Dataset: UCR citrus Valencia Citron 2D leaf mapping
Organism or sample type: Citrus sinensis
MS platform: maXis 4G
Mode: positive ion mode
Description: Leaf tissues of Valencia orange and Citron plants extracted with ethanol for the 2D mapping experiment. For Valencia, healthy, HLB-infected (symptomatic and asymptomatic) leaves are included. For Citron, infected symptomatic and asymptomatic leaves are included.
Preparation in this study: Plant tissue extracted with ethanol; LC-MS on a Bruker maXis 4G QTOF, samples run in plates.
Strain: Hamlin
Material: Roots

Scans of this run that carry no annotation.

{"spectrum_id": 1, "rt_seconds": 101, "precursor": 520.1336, "peak_mz": [85.0276,177.0540,178.0248,185.0117,193.0492,194.0521,195.0519,215.0314,237.0266,270.0002,279.0614,309.0284,321.0252,331.1026,355.1008,356.1072,377.0807,411.0634,501.1590,520.1342], "ab": [7,3,7,4,100,13,4,15,4,3,4,6,4,17,23,5,4,5,8,100]}

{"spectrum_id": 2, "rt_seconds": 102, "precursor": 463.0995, "peak_mz": [133.0610,145.0260,146.0320,149.0630,165.0916,177.0525,178.0595,193.0485,203.0222,212.0509,217.0840,222.9992,223.0356,231.0754,233.0750,237.0288,251.9926,273.0261,287.0386,289.0629,305.0331,323.0103,327.0400,335.0426,351.0588,357.2323,368.0216,391.1520,397.0532,399.0629,414.1519,415.1780,426.1180,440.0652,444.2481,448.4435], "ab": [14,38,5,12,7,100,9,15,11,7,6,7,6,6,6,9,9,8,11,10,10,5,9,6,7,6,5,5,5,9,7,7,10,8,7,8]}

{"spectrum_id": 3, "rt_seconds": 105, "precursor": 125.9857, "peak_mz": [84.9591,125.9851], "ab": [100,8]}

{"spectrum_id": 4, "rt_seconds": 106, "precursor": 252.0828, "peak_mz": [88.0378,91.0535,92.0565,134.0455,135.0490,145.0148,149.0127,155.0532,160.1192,160.9534,168.0136,170.0799,172.0267,174.9842,176.0715,177.0619,190.0564,191.1091,193.0057,203.0213,210.2234,211.0300,214.9533,218.8848,221.0311,222.0555,223.0732,225.0344,227.0401,234.0775,234.9468,234.9964,235.0894,239.0862,248.0583,248.9933], "ab": [11,20,12,100,11,8,14,9,11,14,9,9,9,11,9,8,14,12,14,8,9,12,8,9,11,9,11,11,8,12,9,9,10,11,11,11]}

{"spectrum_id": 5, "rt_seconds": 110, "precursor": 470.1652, "peak_mz": [126.9894,133.0553,161.0363,167.1665,176.0713,177.0739,179.9398,188.1000,202.0274,203.0487,223.1480,232.0757,244.0340,246.0716,258.0320,271.0364,272.9673,289.0531,299.1088,310.9158,328.0838,339.9490,365.0038,385.1483,407.1082,425.0800,426.0587,427.9567,430.8779,434.0200,438.9618,440.1169,450.4673,457.0990,467.1879,468.1980], "ab": [7,6,5,5,100,17,5,6,8,5,5,5,5,10,11,5,5,63,5,5,6,6,6,5,6,5,7,5,5,8,5,6,7,5,73,37]}

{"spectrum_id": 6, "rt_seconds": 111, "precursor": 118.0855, "peak_mz": [96.9956,118.0856], "ab": [18,100]}

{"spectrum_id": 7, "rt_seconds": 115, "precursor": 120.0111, "peak_mz": [78.9838,96.9974,120.0109], "ab": [17,16,100]}

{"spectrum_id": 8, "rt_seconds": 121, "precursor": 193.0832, "peak_mz": [97.0619,120.0817,138.9876,149.0038,150.0078,161.0336,163.9842,169.9262,178.0568,193.0834], "ab": [11,10,7,6,9,5,9,7,9,100]}

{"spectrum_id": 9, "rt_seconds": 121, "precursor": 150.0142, "peak_mz": [121.9662,124.0368,128.0179,128.0670,128.9494,132.0061,132.0301,150.0135], "ab": [10,21,19,9,8,15,14,100]}

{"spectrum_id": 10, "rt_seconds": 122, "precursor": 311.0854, "peak_mz": [98.9743,117.0764,125.0164,149.0096,149.0623,161.0076,162.0878,177.0119,184.0230,189.0079,193.0473,193.1232,194.0572,199.0492,201.0426,202.9717,203.0238,219.0139,229.0837,237.0249,257.0306,262.9458,270.0603,270.2681,273.0335,279.0654,285.0196,288.0686,291.0384,292.0789,293.0811,297.0382,297.0746,299.7808,305.0443,309.1269], "ab": [10,4,4,7,6,4,5,5,4,8,100,4,9,5,7,5,4,6,7,13,6,4,4,4,8,10,4,89,13,7,4,5,8,7,5,7]}

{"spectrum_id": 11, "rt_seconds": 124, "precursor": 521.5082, "peak_mz": [85.0318,95.0100,105.0336,119.0874,121.0261,121.0621,138.0903,145.0367,191.0405,207.0714,209.0836,209.1573,223.0966,224.1002,268.9216,286.1332,321.9248,364.0800,367.1368,371.1279,385.1071,385.1562,386.4723,401.1434,428.8315,435.3160,463.0143,464.6751,465.3661,498.4932,503.0887,507.5005,508.0002,518.2012,518.6878,519.2610], "ab": [20,18,22,19,75,56,36,13,14,35,14,20,96,42,16,14,15,16,29,17,16,25,13,14,15,18,13,21,17,100,15,80,33,18,13,15]}

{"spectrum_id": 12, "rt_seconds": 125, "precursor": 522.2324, "peak_mz": [121.0288,121.0659,132.0462,138.0910,177.0508,191.1423,195.1466,205.0818,209.1521,222.0697,223.0954,225.1513,227.1650,239.0480,258.1084,265.0761,269.0738,300.0655,328.9456,337.1052,342.1692,349.0985,352.0186,367.1346,395.0530,462.9646,463.8673,498.4922,499.0197,507.4995,510.0096,518.9997,519.1563,519.2393,520.1544,522.2318], "ab": [23,29,6,14,7,17,5,7,31,5,76,9,16,6,11,10,5,5,5,10,5,7,5,8,5,7,6,43,9,65,8,7,5,7,7,100]}

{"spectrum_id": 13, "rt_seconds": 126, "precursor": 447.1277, "peak_mz": [119.0846,130.1005,165.0927,166.0514,167.0702,185.0448,193.0538,211.0828,223.0266,223.0583,231.1221,234.0984,242.1223,265.0867,285.0769,288.1177,299.0951,303.0825,306.8553,311.8174,313.0657,322.9078,328.8997,337.0995,349.0591,355.0927,368.1053,373.0743,403.1500,417.9531,422.9932,426.3540,427.3223,432.8681,445.1549,447.1316], "ab": [12,11,20,11,16,14,14,11,16,11,13,18,15,11,17,10,12,11,17,11,15,14,14,11,10,11,11,13,14,11,15,18,15,11,23,100]}

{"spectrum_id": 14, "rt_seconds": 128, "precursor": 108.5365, "peak_mz": [86.0066,87.0010,96.0080,97.9511], "ab": [42,57,100,49]}

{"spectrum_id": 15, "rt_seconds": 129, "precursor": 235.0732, "peak_mz": [85.0290,95.0507,96.8989,127.0327,129.0575,131.0486,134.9907,138.9440,156.9704,158.9970,165.0730,170.0744,171.0526,172.0499,177.0043,185.0887,186.1031,192.9539,195.9530,199.0787,201.0131,201.1587,203.0226,203.0698,212.9315,214.9298,216.9325,217.1610,218.9503,219.1703,224.0933,226.0746,230.0935,231.1106,235.0724], "ab": [17,8,11,9,16,8,9,12,8,22,8,10,22,16,12,9,20,12,10,11,27,8,9,84,13,9,20,26,9,10,13,37,63,10,100]}

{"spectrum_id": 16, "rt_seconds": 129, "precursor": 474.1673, "peak_mz": [121.0585,126.0234,127.0306,143.0205,171.0177,175.0287,175.1106,177.0545,183.9660,185.0967,186.1049,187.0942,194.0650,203.0714,204.0762,207.0478,213.0813,230.1003,245.0782,262.2321,305.1435,309.1239,327.9577,371.1048,378.2322,386.1202,405.3665,408.8534,415.6604,430.1160,430.1793,431.1876,432.1709,435.8742,471.1365,474.1721], "ab": [5,6,29,5,4,6,4,22,4,86,13,10,5,32,9,4,4,9,6,4,4,4,4,8,4,4,4,5,5,4,100,9,10,4,5,49]}

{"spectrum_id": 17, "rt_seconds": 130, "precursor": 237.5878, "peak_mz": [106.0711,111.0449,126.0268,127.0324,128.0357,133.1000,134.9855,136.0057,147.0798,149.1341,153.0123,172.0264,175.0418,177.0441,186.1049,187.0364,187.1156,188.0372,191.1004,199.0383,201.1607,203.0695,204.0716,211.0755,212.0827,212.9985,214.0999,214.9702,219.1714,227.0276,228.0997,230.0941,234.0492,236.0858], "ab": [6,4,5,59,6,5,6,4,5,7,3,7,17,6,51,4,5,7,4,6,4,100,17,3,5,3,7,7,9,6,9,45,5,7]}

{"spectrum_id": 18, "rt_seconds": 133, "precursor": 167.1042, "peak_mz": [84.9581,88.9130,95.0829,125.9865,143.9966,145.0008,146.9981,149.9850,160.9876,161.9491,162.0099,162.9870,167.1035], "ab": [30,5,6,14,37,5,5,5,4,6,25,4,100]}

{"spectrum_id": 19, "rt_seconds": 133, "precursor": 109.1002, "peak_mz": [87.0023,95.0241,96.0062,98.9983,99.0123,105.0116,109.0997], "ab": [88,20,49,14,28,36,100]}

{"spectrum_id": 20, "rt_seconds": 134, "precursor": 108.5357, "peak_mz": [81.0667,87.0027,90.9454,95.0315,96.0079,105.0249], "ab": [20,100,10,14,47,22]}

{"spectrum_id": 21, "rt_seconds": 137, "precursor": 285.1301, "peak_mz": [90.9781,93.0727,94.9913,115.0518,116.9863,124.9904,137.0238,137.1320,144.0816,158.0188,159.1236,161.0157,177.0091,177.1259,181.0845,182.0932,183.0547,184.0644,203.0027,214.0497,229.0546,241.0711,244.9348,245.0964,249.0285,254.0873,262.8721,262.9134,263.0021,273.0788,274.0670,276.0612,278.9556,283.0809,283.2860,285.1290], "ab": [3,3,3,2,3,2,3,3,3,4,3,3,6,2,7,2,3,2,3,2,3,3,4,3,2,3,3,4,3,3,5,3,2,3,3,100]}

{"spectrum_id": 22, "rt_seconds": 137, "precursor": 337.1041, "peak_mz": [122.0586,156.0760,177.0535,181.0803,182.1003,185.0051,186.1219,194.0941,196.0805,198.0500,198.0942,207.0664,213.0832,214.0456,214.1240,246.1127,250.8643,266.1604,267.0247,273.1135,281.0767,283.1504,284.1604,288.0514,294.0569,294.9211,300.1565,303.0260,312.9326,313.9201,316.0966,317.0468,318.1654,322.0803,335.1304,337.1035], "ab": [5,3,4,3,4,3,4,4,3,5,6,3,4,3,15,4,4,4,4,3,4,3,8,3,4,11,5,3,8,7,5,5,7,3,8,100]}

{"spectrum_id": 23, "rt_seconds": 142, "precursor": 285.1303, "peak_mz": [85.0276,97.0291,116.9849,120.0790,129.0537,131.0879,146.0202,147.0813,148.0403,175.0108,178.0403,182.9986,202.0898,207.0211,213.2274,216.1017,218.9581,220.0405,227.9574,231.1590,234.9565,237.0204,237.1046,242.9064,245.0400,248.0832,249.0474,257.0146,260.1158,262.9436,264.0757,270.1452,278.9439,280.0632,283.1272,285.1300], "ab": [3,3,4,4,3,2,2,3,6,4,4,2,2,4,4,3,3,11,3,4,5,2,3,4,2,3,3,4,4,8,4,3,3,3,2,100]}

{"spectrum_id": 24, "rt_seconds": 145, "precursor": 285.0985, "peak_mz": [93.0717,98.9733,104.9203,123.0789,124.9915,143.0112,153.0093,159.0585,164.0454,170.0573,174.0677,175.9690,180.0366,181.0920,188.0450,188.0742,190.9489,192.0709,206.0723,215.0683,218.1242,219.1338,221.0708,229.1273,231.1593,233.0804,242.0798,243.0002,243.0596,251.0864,262.0379,262.9434,263.0548,263.1031,271.0922,285.1009], "ab": [14,10,10,10,9,10,12,10,10,9,10,9,10,15,13,12,15,12,29,23,9,17,15,13,10,19,100,12,13,52,11,13,12,12,24,29]}

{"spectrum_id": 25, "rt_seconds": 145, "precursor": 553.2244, "peak_mz": [87.0428,129.1045,133.9686,176.0726,177.0614,179.0717,195.0699,202.9596,207.0648,229.0866,238.1046,244.1385,245.1171,259.0927,280.0560,303.0258,321.1644,337.1027,338.1038,339.9293,377.1498,382.0503,393.0760,416.4701,427.9894,440.8903,467.1864,468.1884,509.6127,526.9904,533.5265,534.2274,536.1446,537.5126,551.1688,553.2284], "ab": [7,6,7,14,8,7,6,6,10,42,6,6,6,8,7,7,7,15,8,6,10,6,7,6,8,6,57,37,7,15,8,7,8,6,12,100]}

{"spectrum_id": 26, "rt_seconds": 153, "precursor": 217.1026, "peak_mz": [95.0746,98.9043,103.0538,116.0512,121.0644,122.0671,134.0583,135.0628,138.0261,185.0970,194.9917,201.0275,208.0976,215.0214,217.1007], "ab": [4,4,9,7,74,11,100,11,3,5,4,3,11,5,17]}

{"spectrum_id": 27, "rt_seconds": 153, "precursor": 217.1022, "peak_mz": [91.0553,103.0530,116.0532,121.0643,122.0653,123.0773,134.0587,135.0629,140.0896,146.0637,152.0721,160.0858,170.0408,193.0589,195.0483,204.0666,206.0569,207.0218], "ab": [4,5,11,100,7,4,96,4,3,5,3,3,6,5,4,6,4,4]}

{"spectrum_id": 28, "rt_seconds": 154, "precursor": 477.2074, "peak_mz": [85.1009,87.0436,97.0291,115.0384,122.0837,133.0506,136.1148,137.1066,140.9999,145.0473,153.0635,165.1012,168.0888,169.0936,173.1350,183.1121,184.1153,185.1233,193.1661,219.0668,223.0257,251.0395,259.0798,285.1460,301.0388,334.1452,339.0754,340.0201,344.1195,345.1681,398.1691,402.1159,445.8658,474.6607,475.0484,477.2083], "ab": [4,6,10,15,3,14,4,6,4,7,5,58,6,4,3,100,17,4,4,4,4,4,6,4,4,4,5,4,5,23,3,5,4,4,3,31]}

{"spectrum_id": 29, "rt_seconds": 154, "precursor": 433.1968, "peak_mz": [97.0226,107.0483,121.0645,133.1004,134.0584,135.0648,136.0542,152.0649,157.0991,169.1684,185.0433,191.0084,199.1512,200.0710,209.0113,215.0440,224.0405,225.0741,236.9328,237.2038,264.1258,279.1361,296.1095,302.0486,307.0642,313.1204,339.0560,356.1623,368.8702,397.1250,403.8393,404.1293,406.0095,406.1017,413.1165,418.0041], "ab": [7,5,11,6,100,21,9,6,7,6,9,7,8,5,8,8,7,6,7,8,9,7,24,7,7,5,6,9,7,7,8,6,7,8,6,9]}

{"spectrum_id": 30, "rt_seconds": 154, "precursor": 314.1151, "peak_mz": [112.9584,121.0639,137.0694,147.0574,148.0538,148.9808,149.0602,165.0522,166.0513,169.1020,171.9675,173.0872,183.0692,186.1603,187.1169,189.0692,192.0740,193.9930,219.1000,228.0700,228.1532,229.0820,231.0674,234.1161,236.9913,239.0547,242.1121,244.0806,244.9969,249.8975,260.1003,264.1276,266.0286,277.1151,292.0824,306.9384], "ab": [16,11,19,13,15,15,100,17,11,12,11,30,11,12,16,12,12,15,12,16,11,14,13,16,12,12,16,12,12,17,13,15,15,19,12,11]}

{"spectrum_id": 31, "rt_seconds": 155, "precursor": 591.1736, "peak_mz": [75.0148,119.0510,151.0826,163.1077,165.0594,177.0535,180.9995,195.0183,203.0709,207.0685,223.0800,225.0362,246.0423,253.1664,271.0664,318.1272,361.1766,378.3171,405.1530,423.1737,425.2571,433.1586,439.1579,480.2524,495.1556,497.1512,501.1893,508.6744,517.1824,518.2090,530.7194,563.1978,573.1891,588.7305,589.1919,591.1730], "ab": [10,10,14,11,18,28,10,10,21,24,20,11,13,12,11,16,10,13,12,11,10,10,10,12,10,14,17,11,31,13,11,11,11,12,13,100]}

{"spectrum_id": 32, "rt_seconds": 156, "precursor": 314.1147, "peak_mz": [95.0492,96.0579,140.0734,140.9587,149.0602,161.0573,169.0988,180.9847,182.0588,187.0500,187.1120,190.0044,192.0864,195.0068,195.0318,201.0651,205.0545,208.0138,213.0684,217.1214,221.0416,223.0631,228.9257,237.0735,241.0782,246.0018,250.8627,251.0925,257.0881,263.0562,265.1202,273.0845,279.0891,282.0930,289.0374,291.8781], "ab": [21,13,12,10,100,12,14,15,9,10,11,11,10,10,12,10,14,10,11,10,14,18,10,14,10,10,13,10,10,11,11,25,11,17,14,10]}

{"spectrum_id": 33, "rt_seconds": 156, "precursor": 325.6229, "peak_mz": [93.0675,97.0297,97.9918,136.0484,142.0191,143.0837,147.0793,148.9754,153.9798,171.9898,180.0811,181.0489,190.0045,192.0824,199.8156,207.0834,209.0926,213.0953,214.0544,224.0902,224.1051,237.0846,238.0822,243.0898,246.0781,248.0890,255.0759,257.0963,261.0894,266.1031,282.0327,282.0940,283.0912,285.0796,305.0977,314.1159], "ab": [18,19,34,26,24,19,23,18,19,18,21,36,83,28,19,27,23,18,20,25,22,27,36,22,25,19,23,35,23,27,21,100,31,24,19,24]}

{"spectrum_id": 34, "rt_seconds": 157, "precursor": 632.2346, "peak_mz": [167.0202,178.0815,183.1134,183.9514,204.0630,205.0753,205.1051,207.0655,210.1556,229.0809,251.2089,264.1237,265.1320,265.3068,277.1082,280.1338,285.0487,287.0901,289.0423,345.0277,365.9971,366.0944,397.1000,465.0391,480.0969,495.3326,520.1770,526.5416,530.4368,544.8267,556.8068,574.1475,598.4841,613.2313,629.2466,632.2269], "ab": [7,8,5,6,10,9,5,9,5,5,6,100,23,6,6,6,6,5,4,5,5,6,5,5,5,6,5,7,5,6,5,8,5,5,5,47]}

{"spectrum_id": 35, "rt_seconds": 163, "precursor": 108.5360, "peak_mz": [82.9970,86.0069,87.0039,96.0027,99.0093], "ab": [30,25,100,33,26]}

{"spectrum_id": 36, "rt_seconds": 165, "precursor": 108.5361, "peak_mz": [77.9999,87.0044,96.0058,97.5143,97.7233,97.7893,98.4319,98.5132], "ab": [9,18,6,26,10,6,8,100]}

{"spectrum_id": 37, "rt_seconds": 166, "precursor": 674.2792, "peak_mz": [121.0665,129.0539,131.0871,144.0614,157.1122,161.0666,168.0568,195.0856,208.0673,213.0936,214.0925,228.0999,232.0663,258.9549,258.9993,336.0550,357.1403,375.1502,379.4593,413.2523,433.0601,437.1247,459.1194,459.1611,460.1642,462.1078,474.2400,475.0819,489.2977,512.2252,533.2233,540.1337,587.1309,611.2224,615.5474,651.2229], "ab": [21,11,10,19,17,13,10,9,16,100,28,10,15,12,10,9,16,15,10,9,13,11,16,55,14,10,10,9,11,15,10,11,15,11,10,11]}

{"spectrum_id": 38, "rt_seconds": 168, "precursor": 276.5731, "peak_mz": [98.9746,102.9708,119.0489,124.9905,135.0455,143.0006,147.0436,148.0463,161.0091,175.0378,176.0405,179.0216,179.0707,185.0134,193.0462,203.0223,204.0322,207.0647,208.0663,213.0414,221.0332,222.0470,229.9973,231.0504,233.0469,234.9516,242.0584,245.0421,256.0594,257.0617,258.0563,263.0459,264.0453,265.0646], "ab": [6,3,13,10,3,14,23,3,17,35,7,13,7,6,4,26,5,100,6,11,16,35,3,11,4,8,5,4,38,6,3,10,3,18]}

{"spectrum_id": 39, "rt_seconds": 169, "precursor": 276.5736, "peak_mz": [119.0493,124.9913,136.0497,142.9993,147.0418,157.0383,161.0116,174.9891,175.0394,177.0044,179.0221,203.0235,203.0712,204.0361,207.0193,207.0648,208.0651,211.9841,213.0423,219.0078,221.0393,222.0224,222.0448,224.0432,231.0522,234.9493,242.0573,245.0386,246.0861,252.9571,256.0609,256.7897,257.9604,260.8769,263.0390,265.0639], "ab": [6,4,5,12,17,5,11,6,39,6,9,19,6,7,5,100,10,5,7,7,12,12,18,6,12,25,12,10,8,19,26,5,5,7,6,44]}

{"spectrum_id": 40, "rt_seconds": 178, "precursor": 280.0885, "peak_mz": [107.0470,154.9974,156.0263,161.0635,176.0837,177.0038,177.0824,178.9977,180.0698,188.1799,188.9835,191.0414,206.9958,207.1004,208.0594,209.9972,216.0231,219.0003,223.0606,225.0076,230.0366,232.0662,232.9453,233.0715,234.2144,237.0132,241.0848,244.0774,245.0748,246.0249,252.0230,257.9711,267.0501,269.0697,270.0444,273.0315], "ab": [13,15,14,38,100,19,26,12,15,12,13,26,18,12,12,16,12,11,30,24,11,47,17,13,12,24,18,66,22,11,16,12,12,12,16,20]}
